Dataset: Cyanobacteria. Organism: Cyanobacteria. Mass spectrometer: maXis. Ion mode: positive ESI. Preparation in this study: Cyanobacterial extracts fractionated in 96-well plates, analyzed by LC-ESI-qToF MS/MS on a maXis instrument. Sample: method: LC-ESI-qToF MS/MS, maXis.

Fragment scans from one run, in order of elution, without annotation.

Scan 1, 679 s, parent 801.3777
- '195.023','18'
- '226.952','100'
- '227.201','29'
- '287.318','19'
- '362.922','21'
- '430.912','66'
- '442.882','18'
- '498.902','19'
- '522.593','20'
- '799.473','27'

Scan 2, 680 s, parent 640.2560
- '108.095','77'
- '129.990','65'
- '185.132','71'
- '226.951','90'
- '283.268','100'
- '287.166','64'
- '469.931','65'
- '569.308','72'
- '570.302','83'
- '638.680','70'

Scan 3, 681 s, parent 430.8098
- '158.962','26'
- '217.063','10'
- '226.951','100'
- '252.877','8'
- '265.961','7'
- '284.262','8'
- '398.735','8'
- '417.258','11'
- '428.314','7'
- '429.275','15'

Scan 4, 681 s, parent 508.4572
- '158.973','37'
- '170.091','34'
- '208.974','38'
- '226.952','40'
- '227.055','38'
- '256.260','32'
- '441.288','43'
- '442.303','64'
- '469.325','100'
- '470.328','65'

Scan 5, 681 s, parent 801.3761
- '226.949','100'
- '228.204','13'
- '228.947','11'
- '362.923','19'
- '430.910','10'
- '475.371','10'
- '498.900','13'
- '634.871','14'
- '797.866','10'
- '799.478','11'

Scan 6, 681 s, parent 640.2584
- '158.963','67'
- '213.111','58'
- '226.946','95'
- '265.959','64'
- '375.205','54'
- '430.942','56'
- '553.285','75'
- '569.306','100'
- '610.395','56'
- '637.371','56'

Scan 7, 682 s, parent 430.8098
- '105.072','7'
- '122.925','6'
- '158.962','15'
- '159.966','10'
- '226.952','100'
- '294.938','6'
- '318.171','6'
- '416.266','6'
- '428.234','6'
- '429.173','9'

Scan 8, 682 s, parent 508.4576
- '224.241','63'
- '257.303','63'
- '303.835','56'
- '305.155','55'
- '371.225','50'
- '439.243','75'
- '441.302','100'
- '469.327','84'
- '476.317','52'
- '506.272','65'

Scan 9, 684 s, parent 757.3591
- '129.983','32'
- '178.991','34'
- '226.955','100'
- '267.283','36'
- '486.915','55'
- '566.884','41'
- '753.523','34'
- '754.674','32'
- '755.446','80'
- '755.771','33'

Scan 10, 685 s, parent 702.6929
- '158.964','21'
- '226.950','100'
- '362.927','29'
- '430.912','82'
- '498.899','27'
- '566.885','23'
- '602.496','11'
- '634.877','14'
- '697.115','11'
- '699.360','11'

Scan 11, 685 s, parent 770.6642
- '158.964','16'
- '226.951','100'
- '294.935','9'
- '362.923','17'
- '430.916','15'
- '498.901','17'
- '566.889','13'
- '634.875','20'
- '635.877','12'
- '702.861','26'

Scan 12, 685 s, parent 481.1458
- '127.153','28'
- '142.062','30'
- '195.059','26'
- '256.262','26'
- '285.243','32'
- '341.106','31'
- '428.694','31'
- '441.294','100'
- '442.290','47'
- '479.239','35'

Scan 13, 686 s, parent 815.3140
- '162.052','18'
- '200.960','26'
- '226.953','100'
- '498.892','28'
- '522.599','23'
- '524.871','21'
- '566.876','31'
- '586.488','18'
- '811.683','25'
- '812.674','34'

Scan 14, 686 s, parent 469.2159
- '172.115','26'
- '226.952','21'
- '242.282','24'
- '265.963','78'
- '300.999','24'
- '427.287','34'
- '466.534','65'
- '467.105','100'
- '467.220','25'
- '467.533','45'

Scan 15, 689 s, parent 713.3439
- '129.991','20'
- '158.966','16'
- '226.953','43'
- '255.056','14'
- '286.034','12'
- '338.234','12'
- '362.927','12'
- '642.417','12'
- '709.615','14'
- '711.426','100'

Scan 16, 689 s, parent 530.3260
- '186.894','22'
- '226.949','100'
- '228.959','32'
- '255.934','22'
- '362.928','31'
- '418.952','20'
- '430.943','25'
- '463.274','19'
- '527.388','29'
- '528.542','37'

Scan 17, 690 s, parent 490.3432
- '147.996','49'
- '226.947','100'
- '265.961','58'
- '319.132','65'
- '357.121','46'
- '422.974','51'
- '447.354','45'
- '487.252','86'
- '487.327','49'
- '488.835','60'

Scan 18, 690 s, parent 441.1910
- '214.258','5'
- '315.101','5'
- '372.255','5'
- '402.860','6'
- '406.226','5'
- '408.234','5'
- '438.241','10'
- '438.501','100'
- '439.338','7'
- '439.507','87'

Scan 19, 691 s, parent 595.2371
- '158.963','49'
- '226.951','100'
- '282.312','57'
- '388.858','54'
- '430.917','45'
- '492.542','56'
- '509.272','48'
- '525.288','83'
- '526.290','50'
- '530.457','53'

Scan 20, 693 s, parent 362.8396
- '90.977','5'
- '158.965','52'
- '159.969','8'
- '226.952','100'
- '227.966','5'
- '228.964','6'
- '305.159','5'
- '361.108','5'
- '361.144','11'
- '361.266','6'

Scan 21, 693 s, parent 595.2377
- '158.963','59'
- '159.076','27'
- '200.109','31'
- '226.951','76'
- '253.882','34'
- '362.920','100'
- '520.581','29'
- '525.286','41'
- '592.389','44'
- '593.521','31'

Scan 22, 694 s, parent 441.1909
- '186.226','9'
- '221.971','7'
- '259.081','8'
- '285.153','9'
- '372.973','8'
- '438.192','8'
- '438.239','9'
- '438.502','100'
- '439.239','12'
- '439.506','86'

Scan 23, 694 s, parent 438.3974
- '108.860','85'
- '214.250','100'
- '252.182','69'
- '275.193','76'
- '284.314','84'
- '301.181','76'
- '317.091','70'
- '324.839','78'
- '371.157','67'
- '436.228','76'

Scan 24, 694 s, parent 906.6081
- '158.964','23'
- '226.951','100'
- '294.937','13'
- '362.928','34'
- '430.914','32'
- '566.892','14'
- '634.864','20'
- '702.866','22'
- '903.560','19'
- '904.574','26'

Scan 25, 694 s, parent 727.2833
- '220.110','58'
- '226.952','76'
- '388.859','65'
- '413.228','64'
- '657.368','100'
- '685.140','67'
- '685.437','82'
- '725.185','60'
- '725.401','73'
- '725.561','64'

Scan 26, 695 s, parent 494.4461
- '158.964','39'
- '226.952','100'
- '252.875','35'
- '318.794','23'
- '362.925','36'
- '455.310','68'
- '463.274','36'
- '491.318','24'
- '492.313','24'
- '492.545','24'

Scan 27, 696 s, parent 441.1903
- '243.112','9'
- '306.897','11'
- '307.235','10'
- '318.176','12'
- '399.239','10'
- '438.244','20'
- '438.502','100'
- '438.792','12'
- '439.243','21'
- '439.503','86'

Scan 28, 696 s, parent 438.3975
- '142.934','83'
- '147.005','88'
- '189.017','83'
- '214.250','77'
- '357.171','67'
- '371.168','79'
- '404.463','94'
- '426.095','74'
- '435.247','74'
- '436.306','100'

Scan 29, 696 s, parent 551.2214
- '111.041','31'
- '122.066','37'
- '213.010','29'
- '382.309','28'
- '413.196','28'
- '419.278','39'
- '469.356','30'
- '481.260','100'
- '482.268','32'
- '548.574','33'

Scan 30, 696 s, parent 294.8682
- '150.027','9'
- '154.051','9'
- '158.962','51'
- '159.966','15'
- '160.133','26'
- '226.951','100'
- '239.086','11'
- '251.155','10'
- '293.209','13'
- '293.245','20'

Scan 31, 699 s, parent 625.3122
- '157.055','29'
- '228.961','31'
- '243.116','35'
- '289.980','33'
- '315.941','32'
- '360.115','30'
- '559.137','31'
- '577.330','32'
- '587.840','30'
- '623.374','100'

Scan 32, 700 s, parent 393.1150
- '149.027','33'
- '158.962','100'
- '159.967','35'
- '189.092','32'
- '197.976','32'
- '226.942','63'
- '262.904','35'
- '277.172','30'
- '354.982','33'
- '390.365','34'

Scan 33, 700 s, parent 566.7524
- '158.966','31'
- '226.952','100'
- '228.973','10'
- '294.940','29'
- '298.264','11'
- '360.174','18'
- '362.925','62'
- '430.913','36'
- '523.560','13'
- '564.598','17'

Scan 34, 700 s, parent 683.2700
- '158.962','64'
- '167.077','36'
- '226.952','100'
- '242.923','38'
- '332.819','36'
- '362.932','41'
- '420.886','36'
- '613.342','56'
- '615.385','45'
- '681.489','58'

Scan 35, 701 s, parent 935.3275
- '226.950','100'
- '362.925','32'
- '498.900','35'
- '503.238','32'
- '534.266','51'
- '579.264','56'
- '580.267','33'
- '638.280','44'
- '917.530','31'
- '933.565','34'

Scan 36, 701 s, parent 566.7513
- '122.095','18'
- '158.965','41'
- '226.953','100'
- '227.960','13'
- '265.963','20'
- '282.317','16'
- '294.941','40'
- '362.927','79'
- '430.919','30'
- '564.608','16'

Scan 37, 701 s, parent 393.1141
- '149.022','59'
- '151.075','39'
- '158.970','63'
- '226.947','90'
- '242.258','43'
- '274.215','42'
- '371.159','41'
- '390.257','41'
- '390.731','39'
- '391.196','100'

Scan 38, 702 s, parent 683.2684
- '158.969','56'
- '226.951','100'
- '265.982','65'
- '294.946','85'
- '301.169','64'
- '341.877','63'
- '362.934','83'
- '379.918','57'
- '615.352','57'
- '681.478','64'

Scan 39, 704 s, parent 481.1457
- '226.956','37'
- '329.131','34'
- '359.117','38'
- '411.191','32'
- '411.234','34'
- '416.259','41'
- '435.338','35'
- '441.297','100'
- '478.229','52'
- '479.301','33'

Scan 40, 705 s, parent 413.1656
- '106.956','61'
- '140.958','60'
- '161.030','75'
- '206.082','59'
- '209.041','65'
- '246.150','92'
- '349.190','84'
- '371.156','60'
- '411.186','64'
- '411.309','100'

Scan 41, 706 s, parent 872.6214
- '226.949','100'
- '265.962','20'
- '294.939','21'
- '362.924','38'
- '401.949','12'
- '430.912','27'
- '667.819','12'
- '702.856','13'
- '741.866','14'
- '870.635','12'

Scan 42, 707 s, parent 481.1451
- '228.270','23'
- '230.244','22'
- '256.271','22'
- '276.144','24'
- '315.140','24'
- '413.264','36'
- '427.182','24'
- '441.295','100'
- '442.295','60'
- '478.798','25'

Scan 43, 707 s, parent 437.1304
- '243.282','71'
- '282.246','68'
- '300.963','65'
- '315.151','69'
- '372.162','74'
- '375.151','76'
- '402.751','69'
- '406.229','78'
- '434.287','81'
- '435.291','100'

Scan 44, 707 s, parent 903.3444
- '158.966','22'
- '226.950','100'
- '362.925','30'
- '430.916','28'
- '591.261','24'
- '634.878','22'
- '661.297','18'
- '662.316','19'
- '702.857','16'
- '770.851','23'

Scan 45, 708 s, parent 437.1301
- '129.990','51'
- '149.036','46'
- '150.019','47'
- '242.284','49'
- '302.987','55'
- '303.018','42'
- '326.203','51'
- '406.218','38'
- '435.221','44'
- '435.277','100'

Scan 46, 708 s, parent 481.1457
- '127.149','33'
- '158.963','30'
- '242.288','29'
- '294.183','27'
- '395.183','35'
- '413.267','36'
- '440.954','28'
- '441.295','100'
- '442.302','45'
- '478.296','29'

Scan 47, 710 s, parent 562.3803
- '158.964','46'
- '226.952','100'
- '244.116','21'
- '362.925','71'
- '363.168','20'
- '411.300','31'
- '430.910','32'
- '446.857','22'
- '491.404','21'
- '529.320','25'

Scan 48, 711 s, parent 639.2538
- '158.963','35'
- '226.951','40'
- '336.918','37'
- '432.908','26'
- '563.530','33'
- '569.316','42'
- '570.319','35'
- '574.513','100'
- '577.142','27'
- '637.422','47'

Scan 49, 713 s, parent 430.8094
- '153.053','6'
- '158.964','15'
- '167.041','5'
- '184.892','5'
- '226.951','100'
- '227.955','10'
- '283.100','5'
- '397.240','5'
- '415.257','7'
- '429.270','6'

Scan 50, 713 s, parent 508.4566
- '171.070','69'
- '214.116','57'
- '256.308','73'
- '270.312','92'
- '312.965','59'
- '336.267','65'
- '437.239','100'
- '462.292','63'
- '468.986','66'
- '506.564','81'

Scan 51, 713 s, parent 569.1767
- '158.964','65'
- '226.952','92'
- '233.008','17'
- '265.965','19'
- '294.944','16'
- '362.928','100'
- '363.934','14'
- '430.912','49'
- '566.617','17'
- '567.469','14'

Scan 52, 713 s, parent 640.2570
- '122.097','76'
- '158.962','82'
- '200.958','76'
- '225.887','77'
- '229.009','80'
- '265.964','100'
- '284.264','76'
- '401.933','77'
- '571.318','77'
- '574.515','69'

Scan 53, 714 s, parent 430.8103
- '90.989','6'
- '158.963','31'
- '160.965','6'
- '226.952','100'
- '227.956','10'
- '294.941','14'
- '316.864','6'
- '322.994','6'
- '415.245','10'
- '429.169','6'

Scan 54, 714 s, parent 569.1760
- '158.964','44'
- '226.951','99'
- '227.958','29'
- '294.942','51'
- '362.928','100'
- '430.909','66'
- '431.915','22'
- '467.220','18'
- '566.623','26'
- '567.245','18'

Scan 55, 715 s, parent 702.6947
- '158.964','28'
- '226.952','78'
- '265.958','14'
- '362.926','37'
- '379.908','13'
- '430.913','100'
- '431.908','12'
- '498.907','18'
- '566.892','49'
- '700.416','12'

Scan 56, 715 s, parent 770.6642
- '158.962','58'
- '226.950','100'
- '265.961','18'
- '362.930','23'
- '401.929','24'
- '430.911','53'
- '498.900','62'
- '566.891','60'
- '634.876','31'
- '767.546','16'

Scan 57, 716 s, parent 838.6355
- '158.960','27'
- '226.952','100'
- '265.962','18'
- '362.927','20'
- '430.913','28'
- '498.892','15'
- '566.885','30'
- '634.874','14'
- '702.864','14'
- '703.866','13'

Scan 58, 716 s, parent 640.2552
- '158.968','49'
- '216.920','43'
- '226.952','91'
- '239.079','43'
- '259.119','44'
- '299.763','48'
- '569.309','100'
- '570.319','60'
- '573.849','49'
- '638.703','64'

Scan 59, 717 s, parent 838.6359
- '158.961','13'
- '226.950','100'
- '294.937','15'
- '362.928','26'
- '430.912','15'
- '566.889','15'
- '634.873','19'
- '702.862','39'
- '771.487','12'
- '772.497','14'

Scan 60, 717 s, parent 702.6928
- '158.963','68'
- '226.950','100'
- '362.928','77'
- '363.943','11'
- '430.912','84'
- '432.924','17'
- '487.284','10'
- '498.902','16'
- '566.892','33'
- '699.420','15'

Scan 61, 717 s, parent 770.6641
- '158.963','21'
- '226.952','100'
- '227.957','20'
- '230.986','12'
- '294.941','12'
- '362.924','19'
- '430.911','27'
- '498.901','34'
- '566.883','20'
- '634.875','12'

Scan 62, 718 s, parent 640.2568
- '108.080','65'
- '171.064','66'
- '213.112','65'
- '263.139','68'
- '265.958','100'
- '299.974','63'
- '553.480','70'
- '554.332','75'
- '569.324','86'
- '607.397','78'

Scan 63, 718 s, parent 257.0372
- '141.070','39'
- '189.045','44'
- '189.087','100'
- '197.055','53'
- '239.148','50'
- '252.783','45'
- '255.152','44'

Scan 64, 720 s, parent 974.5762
- '226.951','100'
- '362.925','26'
- '430.914','19'
- '566.895','8'
- '605.892','8'
- '624.337','9'
- '702.859','32'
- '770.860','9'
- '838.839','32'
- '902.798','10'

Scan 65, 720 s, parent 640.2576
- '105.069','58'
- '122.097','52'
- '129.995','53'
- '135.005','58'
- '158.962','71'
- '226.955','100'
- '265.964','68'
- '283.264','55'
- '569.308','95'
- '606.372','51'

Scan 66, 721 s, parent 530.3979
- '129.983','13'
- '158.967','15'
- '226.953','100'
- '326.080','15'
- '396.898','13'
- '461.887','14'
- '469.825','13'
- '527.288','22'
- '528.329','17'
- '528.554','34'

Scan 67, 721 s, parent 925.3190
- '174.941','24'
- '226.952','40'
- '265.967','30'
- '379.927','23'
- '407.037','20'
- '494.574','45'
- '613.232','27'
- '859.547','24'
- '922.006','24'
- '923.522','100'

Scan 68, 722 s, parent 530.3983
- '158.967','31'
- '195.026','19'
- '226.952','100'
- '312.328','18'
- '389.118','20'
- '463.788','23'
- '500.378','22'
- '526.295','23'
- '527.816','21'
- '528.552','40'

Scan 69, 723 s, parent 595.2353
- '158.964','56'
- '199.097','70'
- '226.952','100'
- '282.324','68'
- '430.914','66'
- '456.845','60'
- '458.851','73'
- '459.886','56'
- '492.551','55'
- '525.286','58'

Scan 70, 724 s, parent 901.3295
- '531.237','34'
- '559.230','26'
- '591.259','100'
- '592.261','33'
- '823.516','44'
- '851.509','38'
- '852.511','19'
- '883.540','68'
- '884.535','57'
- '885.538','21'

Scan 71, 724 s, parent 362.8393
- '149.024','6'
- '158.964','43'
- '159.967','7'
- '185.057','7'
- '226.951','100'
- '227.097','7'
- '294.941','7'
- '360.125','6'
- '361.104','8'
- '361.148','15'

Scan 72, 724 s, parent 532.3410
- '158.966','10'
- '226.951','58'
- '307.318','8'
- '364.162','8'
- '465.242','8'
- '471.803','8'
- '497.986','11'
- '502.870','9'
- '529.810','10'
- '530.526','100'

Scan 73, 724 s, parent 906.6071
- '226.950','92'
- '531.240','35'
- '559.236','28'
- '591.259','87'
- '592.263','49'
- '824.512','31'
- '884.540','30'
- '902.544','62'
- '903.559','100'
- '904.560','45'

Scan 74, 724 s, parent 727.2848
- '119.085','47'
- '125.117','29'
- '216.955','35'
- '226.948','38'
- '311.287','31'
- '312.289','30'
- '332.973','30'
- '413.325','42'
- '685.441','100'
- '725.414','34'

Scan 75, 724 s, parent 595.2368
- '185.889','36'
- '226.951','61'
- '252.872','42'
- '254.280','46'
- '362.921','41'
- '422.892','38'
- '458.949','38'
- '473.430','36'
- '525.275','100'
- '592.882','42'

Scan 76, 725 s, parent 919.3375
- '226.951','67'
- '294.936','40'
- '362.934','37'
- '534.255','38'
- '563.258','42'
- '566.891','36'
- '591.254','40'
- '607.250','42'
- '892.509','57'
- '917.571','100'

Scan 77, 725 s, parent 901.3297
- '226.951','37'
- '531.238','41'
- '591.260','96'
- '592.260','60'
- '823.510','57'
- '824.519','30'
- '851.506','53'
- '883.535','100'
- '884.537','70'
- '885.545','50'

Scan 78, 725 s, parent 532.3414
- '158.963','7'
- '163.120','9'
- '226.952','31'
- '430.915','9'
- '521.362','7'
- '529.315','19'
- '529.546','9'
- '529.810','18'
- '530.370','7'
- '530.522','100'

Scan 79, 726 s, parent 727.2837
- '90.977','27'
- '119.084','45'
- '456.931','21'
- '547.344','22'
- '622.901','21'
- '685.438','100'
- '686.434','35'
- '687.450','26'
- '725.153','32'
- '725.388','23'

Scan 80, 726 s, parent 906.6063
- '226.952','92'
- '430.913','27'
- '531.237','59'
- '591.260','87'
- '592.263','36'
- '853.516','24'
- '885.545','27'
- '902.554','100'
- '903.557','86'
- '904.562','49'

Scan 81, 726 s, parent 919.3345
- '226.951','54'
- '362.927','34'
- '578.289','33'
- '579.274','44'
- '607.268','51'
- '623.311','28'
- '863.513','47'
- '879.532','31'
- '891.494','48'
- '917.588','100'

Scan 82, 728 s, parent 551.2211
- '226.951','30'
- '284.296','30'
- '481.259','49'
- '482.267','26'
- '508.540','99'
- '509.543','27'
- '534.523','100'
- '535.521','26'
- '536.528','32'
- '548.354','26'

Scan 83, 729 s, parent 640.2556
- '136.114','40'
- '200.957','39'
- '226.950','71'
- '299.122','47'
- '367.127','40'
- '574.516','76'
- '575.513','100'
- '637.385','48'
- '638.548','61'
- '638.676','57'

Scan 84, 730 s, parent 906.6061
- '226.950','100'
- '362.928','19'
- '591.257','28'
- '592.264','17'
- '824.516','19'
- '853.512','17'
- '884.534','18'
- '902.542','79'
- '903.551','82'
- '904.560','38'

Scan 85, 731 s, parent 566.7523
- '158.964','39'
- '159.966','10'
- '226.950','100'
- '284.293','11'
- '294.941','23'
- '362.927','36'
- '363.933','19'
- '430.910','39'
- '530.325','8'
- '564.609','10'

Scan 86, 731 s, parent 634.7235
- '158.964','44'
- '159.966','18'
- '226.953','72'
- '228.955','14'
- '294.934','23'
- '362.925','100'
- '430.911','74'
- '431.914','13'
- '553.305','13'
- '632.557','15'

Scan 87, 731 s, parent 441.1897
- '125.001','25'
- '285.835','32'
- '320.145','29'
- '371.156','51'
- '406.214','27'
- '438.239','100'
- '438.466','36'
- '438.507','68'
- '439.234','52'
- '439.502','46'

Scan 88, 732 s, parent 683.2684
- '151.133','34'
- '261.128','40'
- '340.350','36'
- '379.907','43'
- '430.919','47'
- '604.408','37'
- '613.336','66'
- '614.346','100'
- '681.362','44'
- '681.399','46'

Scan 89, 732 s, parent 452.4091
- '228.265','41'
- '229.279','52'
- '242.281','57'
- '267.151','45'
- '284.266','44'
- '315.158','45'
- '319.149','43'
- '413.258','100'
- '449.220','68'
- '450.136','41'

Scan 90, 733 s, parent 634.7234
- '158.965','40'
- '226.950','100'
- '294.938','13'
- '362.927','55'
- '401.943','10'
- '430.914','69'
- '498.900','16'
- '566.884','8'
- '569.313','20'
- '632.553','10'

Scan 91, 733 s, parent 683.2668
- '129.986','51'
- '226.954','100'
- '264.264','42'
- '480.350','42'
- '481.323','44'
- '550.927','47'
- '598.927','44'
- '613.341','62'
- '614.346','50'
- '615.799','46'

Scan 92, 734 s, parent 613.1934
- '108.083','78'
- '257.104','65'
- '310.271','67'
- '348.230','65'
- '610.187','85'
- '610.576','78'
- '610.675','67'
- '611.291','94'
- '611.334','100'
- '611.522','84'

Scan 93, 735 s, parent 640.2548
- '158.965','52'
- '226.948','79'
- '311.293','44'
- '315.184','50'
- '401.939','75'
- '498.911','45'
- '507.043','52'
- '569.311','100'
- '608.717','44'
- '637.505','58'

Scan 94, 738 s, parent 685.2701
- '158.965','8'
- '165.100','5'
- '221.089','7'
- '226.953','15'
- '341.017','10'
- '363.927','5'
- '495.274','6'
- '537.907','6'
- '664.456','6'
- '683.434','100'

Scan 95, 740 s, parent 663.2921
- '226.951','8'
- '362.923','14'
- '383.143','18'
- '439.203','59'
- '495.268','100'
- '496.272','25'
- '497.268','8'
- '607.391','26'
- '608.396','15'
- '660.367','10'

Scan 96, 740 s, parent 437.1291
- '184.890','55'
- '226.957','58'
- '252.874','49'
- '303.096','57'
- '315.157','57'
- '371.172','58'
- '388.846','53'
- '406.221','51'
- '435.224','100'
- '435.382','53'

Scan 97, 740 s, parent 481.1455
- '90.978','34'
- '211.119','39'
- '265.961','37'
- '282.201','30'
- '413.270','33'
- '441.294','100'
- '477.234','35'
- '477.856','43'
- '478.473','42'
- '479.249','47'

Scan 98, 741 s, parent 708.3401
- '439.204','17'
- '495.268','85'
- '496.272','26'
- '551.331','36'
- '552.336','15'
- '607.395','15'
- '608.397','6'
- '663.457','100'
- '664.459','38'
- '665.461','8'

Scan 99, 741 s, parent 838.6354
- '158.966','20'
- '173.079','100'
- '174.082','35'
- '226.953','91'
- '362.923','15'
- '430.915','22'
- '498.904','17'
- '566.890','35'
- '634.877','21'
- '702.865','24'

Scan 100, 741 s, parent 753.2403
- '94.067','17'
- '226.952','8'
- '419.257','8'
- '685.435','100'
- '686.440','35'
- '687.440','9'
- '709.384','6'
- '710.397','7'
- '711.372','11'
- '751.479','8'
